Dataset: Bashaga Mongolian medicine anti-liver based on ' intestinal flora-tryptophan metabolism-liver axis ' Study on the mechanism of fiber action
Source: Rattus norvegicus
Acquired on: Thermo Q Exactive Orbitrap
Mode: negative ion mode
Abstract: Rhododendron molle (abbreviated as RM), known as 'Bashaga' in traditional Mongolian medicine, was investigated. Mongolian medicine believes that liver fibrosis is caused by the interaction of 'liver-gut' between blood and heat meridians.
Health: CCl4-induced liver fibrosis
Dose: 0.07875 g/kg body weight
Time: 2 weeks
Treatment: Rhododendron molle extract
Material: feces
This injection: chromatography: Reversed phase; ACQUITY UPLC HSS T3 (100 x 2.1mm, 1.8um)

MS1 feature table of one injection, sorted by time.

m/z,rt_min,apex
584.2841,5.96,1.9e5
569.1799,5.96,1.7e5
477.3584,5.96,1.7e5
377.2332,5.96,1.4e5
511.2730,5.96,1.2e5
587.2149,5.96,1.2e5
335.2226,5.96,1.2e5
578.1819,5.96,1.1e5
441.2854,5.96,1.0e5
512.3243,5.96,8.2e4
503.2501,5.96,7.7e4
458.2991,5.96,7.5e4
535.1997,6.00,5.7e5
487.3432,6.00,5.2e5
513.3429,6.00,2.2e5
279.1600,6.00,1.5e5
507.2783,6.00,1.4e5
542.1607,6.00,1.3e5
552.1889,6.00,1.3e5
525.2885,6.00,1.2e5
603.1870,6.00,1.0e5
542.2343,6.00,8.6e4
446.2994,6.00,8.0e4
554.1047,6.00,6.9e4
525.1338,6.00,6.2e4
489.2856,6.00,5.8e4
510.3520,6.00,5.7e4
525.3065,6.00,5.1e4
531.2993,6.03,3.0e5
455.2809,6.03,1.3e5
421.1901,6.03,1.1e5
386.2910,6.03,1.0e5
379.2152,6.03,7.5e4
279.7967,6.03,5.2e4
545.2782,6.03,4.9e4
426.9677,6.07,4.3e5
463.3430,6.07,4.0e5
209.9483,6.07,2.4e5
405.1947,6.07,1.6e5
320.8862,6.07,1.3e5
